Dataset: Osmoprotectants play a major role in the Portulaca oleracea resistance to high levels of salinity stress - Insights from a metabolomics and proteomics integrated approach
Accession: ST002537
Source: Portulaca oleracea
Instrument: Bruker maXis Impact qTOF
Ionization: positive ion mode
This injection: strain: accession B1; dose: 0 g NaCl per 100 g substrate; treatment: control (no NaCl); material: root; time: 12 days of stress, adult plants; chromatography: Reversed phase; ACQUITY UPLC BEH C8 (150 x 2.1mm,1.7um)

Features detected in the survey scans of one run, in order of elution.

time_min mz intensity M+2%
12.04 98.0 1.8e3 -
12.07 109.5 1.3e3 -
12.07 149.0 1.4e3 -
12.10 106.0 1.4e3 -
12.11 119.1 1.3e3 -
12.12 103.1 1.8e3 -
12.18 89.0 1.4e3 -
12.22 160.0 2.0e3 -
12.22 149.0 1.5e3 -
12.25 225.1 1.4e3 -
12.26 218.0 2.0e3 -
12.31 119.1 1.4e3 -
12.34 103.1 1.7e3 -
12.34 159.0 1.6e3 -
12.35 149.0 1.3e3 -
12.38 132.0 1.2e3 -
12.40 119.1 1.3e3 -
12.42 109.5 1.4e3 -
12.45 149.0 2.2e3 -
12.45 159.0 1.3e3 -
12.48 105.0 2.1e3 -
12.55 343.3 2.3e3 -
12.55 100.5 2.0e3 -
12.55 240.2 2.3e3 -
12.57 103.1 1.5e3 -
12.57 201.0 1.2e3 -
12.58 218.0 1.6e3 -
12.58 266.2 1.4e3 -
12.59 105.0 1.9e3 -
12.59 109.5 1.6e3 -
12.59 119.1 1.5e3 -
12.65 132.0 1.3e3 -
12.68 96.5 2.2e3 -
12.68 100.5 1.8e3 -
12.68 149.0 1.5e3 -
12.75 218.0 1.6e3 -
12.75 132.0 1.5e3 -
12.79 225.1 1.3e3 -
12.84 149.0 1.3e3 -
12.87 132.0 1.6e3 -
12.90 254.2 2.0e3 -
12.91 114.0 2.3e3 -
12.93 159.0 1.4e3 -
12.97 107.0 1.4e3 -
13.01 225.1 1.6e3 -
13.02 149.0 1.2e3 -
13.03 218.0 1.3e3 -
13.05 132.0 1.5e3 -
13.09 111.0 1.7e3 -
13.10 105.0 1.5e3 -
13.11 102.1 1.7e3 -
13.12 225.1 1.6e3 -
13.16 103.1 1.5e3 -
13.16 144.0 1.3e3 -
13.17 119.1 1.2e3 -
13.20 226.2 1.7e3 -
13.21 264.0 1.7e3 -
13.22 482.1 1.7e3 -
13.23 394.1 2.2e3 -
13.24 323.1 2.2e3 -
13.24 436.1 1.6e3 -
13.27 107.0 1.8e3 -
13.29 287.1 1.3e3 -
13.30 225.1 1.8e3 -
13.30 100.1 1.8e3 -
13.32 149.0 1.5e3 -
13.32 105.0 1.3e3 -
13.34 158.2 1.6e3 -
13.36 203.0 1.4e3 -
13.36 186.0 2.1e3 -
13.36 144.0 1.4e3 -
13.41 233.9 1.3e3 -
13.43 149.0 1.5e3 -
13.46 371.3 2.5e3 -
13.46 268.3 1.5e3 -
13.46 179.1 1.6e3 -
13.49 233.9 1.4e3 -
13.51 158.2 1.5e3 -
13.52 194.1 2.4e3 -
13.53 144.0 1.7e3 -
13.54 225.1 1.5e3 -
13.54 105.0 1.2e3 -
13.55 162.0 1.3e3 -
13.60 345.1 2.1e3 -
13.60 538.0 1.7e3 -
13.61 394.1 2.3e3 -
13.61 264.0 2.2e3 -
13.61 282.0 1.5e3 -
13.62 149.0 1.1e3 -
13.64 225.1 1.7e3 -
13.65 256.3 2.3e3 -
13.65 114.0 2.1e3 -
13.67 105.0 1.4e3 -
13.70 256.9 1.7e3 -
13.70 162.0 1.5e3 -
13.70 241.9 1.4e3 -
13.70 233.9 1.4e3 -
13.71 158.2 1.6e3 -
13.72 149.0 1.3e3 -
13.75 112.0 1.4e3 -
13.76 114.0 1.8e3 -
13.77 119.1 1.3e3 -
13.77 105.0 1.2e3 -
13.82 142.0 1.4e3 -
13.83 105.0 1.3e3 -
13.85 79.0 1.7e3 -
13.85 225.1 1.6e3 -
13.85 133.9 1.3e3 -
13.85 162.0 1.9e3 -
13.86 86.5 2.1e3 -
13.88 209.2 1.2e3 -
13.91 142.0 1.4e3 -
13.97 158.2 1.5e3 -
14.00 142.0 1.2e3 -
14.00 195.1 2.2e3 -
14.01 79.0 1.8e3 -
14.01 453.2 1.8e3 -
14.01 215.9 1.3e3 -
14.02 112.0 1.6e3 -
14.04 114.0 1.3e3 -
14.05 158.2 1.6e3 -
14.06 245.9 1.6e3 -
14.07 86.5 1.9e3 -
14.07 149.0 1.4e3 -
14.07 284.9 1.8e3 -
14.08 233.9 2.1e3 -
14.08 185.0 1.4e3 -
14.08 99.0 1.2e3 -
14.10 256.9 2.3e3 -
14.10 263.9 2.0e3 -
14.10 215.9 1.6e3 -
14.11 498.3 1.1e3 -
14.12 79.0 1.3e3 -
14.12 142.0 1.2e3 -
14.13 124.1 1.8e3 -
14.14 97.5 1.6e3 -
14.15 117.0 1.8e3 -
14.17 463.1 1.8e3 -
14.18 331.0 2.1e3 -
14.18 326.0 1.8e3 -
14.18 88.5 1.4e3 -
14.19 539.0 1.8e3 -
14.19 801.1 1.7e3 -
14.19 113.1 1.7e3 -
14.19 657.2 1.5e3 -
14.19 607.1 1.4e3 -
14.20 340.2 2.1e3 -
14.20 667.3 1.8e3 -
14.20 397.1 1.7e3 -
14.21 436.1 1.9e3 -
14.21 462.1 1.5e3 -
14.21 742.2 2.5e3 -
14.21 721.2 2.3e3 -
14.21 241.1 1.9e3 -
14.21 458.1 1.6e3 -
14.21 378.1 1.6e3 -
14.22 540.0 2.1e3 -
14.23 225.1 1.3e3 -
14.23 308.0 1.4e3 -
14.24 355.3 2.2e3 -
14.29 399.4 1.6e3 -
14.29 99.0 1.5e3 -
14.32 86.5 1.6e3 -
14.35 117.0 1.9e3 -
14.35 185.0 1.3e3 -
14.36 100.0 1.9e3 -
14.36 97.5 1.7e3 -
14.37 149.0 2.3e3 -
14.38 280.3 2.1e3 -
14.39 112.0 1.9e3 -
14.39 134.0 1.6e3 -
14.39 479.2 1.5e3 -
14.43 86.5 1.2e3 -
14.44 479.2 1.4e3 -
14.44 453.2 1.9e3 -
14.44 369.4 1.3e3 -
14.46 235.9 1.5e3 -
14.47 185.0 2.0e3 -
14.47 134.0 1.4e3 -
14.48 556.4 1.6e3 -
14.49 149.0 1.8e3 -
14.49 465.2 1.3e3 -
14.49 122.0 1.3e3 -
14.51 443.2 2.3e3 -
14.51 286.9 1.6e3 -
14.52 327.1 2.4e3 -
14.52 149.0 1.6e3 -
14.52 139.0 2.0e3 -
14.53 215.9 2.5e3 -
14.54 141.1 1.6e3 -
14.54 101.1 2.2e3 -
14.57 134.0 1.4e3 -
14.58 112.0 1.8e3 -
14.58 99.0 2.1e3 -
14.59 109.0 1.6e3 -
14.59 273.1 1.4e3 -
14.61 97.5 1.5e3 -
14.62 79.0 2.4e3 -
14.62 134.0 1.8e3 -
14.62 279.2 1.4e3 -
14.62 296.3 2.1e3 -
14.62 100.0 1.7e3 -
14.63 122.0 1.6e3 -
14.64 286.9 1.3e3 -
14.65 134.0 1.6e3 -
14.68 323.1 1.5e3 -
14.70 100.0 1.7e3 -
14.71 312.4 2.2e3 -
14.72 235.2 2.0e3 -
14.72 134.0 1.7e3 -
14.74 134.0 1.5e3 -
14.74 321.3 1.4e3 -
14.75 457.3 1.8e3 -
14.77 97.5 1.3e3 -
14.77 146.0 1.2e3 -
14.77 178.1 1.5e3 -
14.77 286.9 1.5e3 -
14.78 99.0 1.8e3 -
14.80 201.0 2.0e3 -
14.80 614.4 1.2e3 -
14.81 479.2 1.9e3 -
14.81 97.5 1.3e3 -
14.82 79.0 1.9e3 -
14.82 98.5 1.2e3 -
14.82 185.0 1.4e3 -
14.83 281.2 1.5e3 -
14.83 100.0 1.3e3 -
14.83 395.2 2.4e3 -
14.84 309.1 1.5e3 -
14.84 139.0 1.3e3 -
14.85 226.2 1.5e3 -
14.86 451.2 1.3e3 -
14.87 313.2 2.4e3 -
14.88 183.0 1.9e3 -
14.89 121.1 1.5e3 -
14.89 87.0 1.4e3 -
14.90 272.3 1.3e3 -
14.96 522.1 1.9e3 -
14.96 99.0 1.2e3 -
14.97 378.2 1.6e3 -
14.97 345.1 1.5e3 -
14.98 282.3 2.4e3 -
14.98 256.9 1.5e3 -
14.98 130.2 1.4e3 -
14.99 360.1 1.6e3 -
14.99 121.1 1.3e3 -
15.00 141.2 2.5e3 -
15.00 85.1 2.1e3 -
15.00 238.1 1.8e3 -
15.02 383.2 2.0e3 -
15.02 395.2 1.5e3 -
15.03 523.6 1.3e3 -
15.03 222.0 1.7e3 -
15.05 280.3 2.4e3 -
15.08 446.7 2.2e3 -
15.08 288.1 1.4e3 -
15.08 294.1 2.1e3 -
15.08 447.2 1.8e3 -
15.08 278.0 1.4e3 -
15.09 420.1 2.0e3 -
15.09 672.5 1.6e3 -
15.09 162.0 1.5e3 -
15.11 368.4 2.4e3 -
15.12 201.0 1.3e3 -
15.13 310.3 1.8e3 -
15.14 393.3 1.3e3 -
15.16 279.2 1.7e3 -
15.17 201.0 1.3e3 -
15.18 111.0 1.7e3 -
15.18 107.0 1.7e3 -
15.20 228.2 1.3e3 -
15.22 238.1 1.5e3 -
15.23 283.3 2.2e3 -
15.23 265.3 1.9e3 -
15.23 569.4 1.5e3 -
15.23 384.3 1.4e3 -
15.23 435.3 1.3e3 -
15.24 766.5 2.2e3 -
15.25 361.3 1.9e3 -
15.25 256.3 1.9e3 -
15.25 226.2 1.7e3 -
15.26 368.4 2.1e3 -
15.27 477.8 1.3e3 -
15.27 284.3 2.5e3 -
15.28 699.4 1.6e3 -
15.29 116.0 1.5e3 -
15.29 132.0 1.4e3 -
15.31 371.3 2.5e3 -
15.31 195.1 1.6e3 -
15.31 141.1 1.5e3 -
15.32 393.3 1.6e3 -
15.32 556.4 1.1e3 -
15.32 523.5 2.2e3 -
15.33 317.3 2.2e3 -
15.33 655.4 1.9e3 -
15.33 569.4 1.8e3 -
15.33 699.4 1.6e3 -
15.33 293.2 2.1e3 -
15.34 331.1 1.5e3 -
15.34 219.1 2.5e3 -
15.34 323.1 2.2e3 -
15.34 730.5 1.8e3 -
15.34 150.1 1.7e3 -
15.35 415.3 1.5e3 -
15.35 512.4 1.5e3 -
15.35 548.4 2.3e3 -
15.35 529.4 1.7e3 -
15.35 113.1 1.1e3 -
15.36 468.4 1.4e3 -
15.37 284.3 1.9e3 -
15.37 429.3 2.1e3 -
15.37 385.3 1.9e3 -
15.37 473.3 1.4e3 -
15.38 132.0 1.5e3 -
15.39 268.1 1.8e3 -
15.39 353.3 1.6e3 -
15.39 485.3 1.9e3 -
15.40 391.2 1.8e3 -
15.40 271.2 1.7e3 -
15.40 141.1 1.6e3 -
15.40 370.3 1.9e3 -
15.41 363.3 1.7e3 -
15.41 429.3 1.6e3 -
15.41 479.3 1.5e3 -
15.42 284.3 2.1e3 -
15.42 226.2 2.0e3 -
15.43 228.2 2.4e3 -
15.43 284.3 2.1e3 -
15.43 111.0 1.9e3 -
15.43 195.1 1.7e3 -
15.43 393.3 1.8e3 -
15.43 640.4 1.4e3 -
15.44 403.2 1.5e3 -
15.44 325.2 1.4e3 -
15.44 329.2 1.9e3 -
15.45 385.3 2.0e3 -
15.45 341.3 1.9e3 -
15.45 237.2 1.8e3 -
15.45 638.4 1.3e3 -
15.45 349.2 1.1e3 -
15.47 238.1 1.5e3 -
15.50 385.2 1.8e3 -
15.52 523.6 2.1e3 -
15.52 640.4 1.6e3 -
15.53 393.3 1.8e3 -
15.55 242.2 2.0e3 -
15.55 399.3 1.7e3 -
15.58 243.2 1.4e3 -
15.58 81.0 1.2e3 -
15.58 551.6 1.9e3 -
15.58 393.3 1.6e3 -
15.58 585.4 1.4e3 -
15.59 393.3 1.5e3 -
15.59 600.5 1.3e3 -
15.60 307.2 1.7e3 -
15.60 477.8 1.3e3 -
15.60 345.1 2.3e3 -
15.60 141.1 1.4e3 -
15.61 256.3 2.0e3 -
15.63 468.4 1.9e3 -
15.63 518.3 1.4e3 -
15.63 100.1 2.3e3 -
15.63 393.3 1.5e3 -
15.64 640.4 1.7e3 -
15.64 194.1 2.0e3 -
15.64 515.9 1.7e3 -
15.65 150.1 1.4e3 -
15.65 256.3 2.3e3 -
15.65 226.2 1.8e3 -
15.65 238.1 1.3e3 -
15.66 569.4 1.8e3 -
15.66 245.1 1.7e3 -
15.66 527.4 1.5e3 -
15.67 344.3 2.0e3 -
15.68 496.3 1.2e3 -
15.68 493.9 1.8e3 -
15.68 393.3 1.7e3 -
15.68 699.4 1.5e3 -
15.69 100.5 1.9e3 -
15.69 694.4 1.8e3 -
15.70 636.0 2.1e3 -
15.70 573.9 1.3e3 -
15.70 574.4 1.4e3 -
15.70 477.8 1.1e3 -
15.71 242.2 1.4e3 -
15.71 601.5 1.3e3 -
15.71 393.3 2.1e3 -
15.71 655.3 1.8e3 -
15.72 644.5 1.7e3 -
15.73 568.3 1.4e3 -
15.73 106.0 1.9e3 -
15.73 530.4 1.5e3 -
15.73 664.5 1.2e3 -
15.74 611.3 2.4e3 -
15.74 393.3 1.9e3 -
15.74 532.4 1.6e3 -
15.74 605.4 1.9e3 -
15.74 659.5 1.7e3 -
15.75 513.4 2.2e3 -
15.75 397.3 1.8e3 -
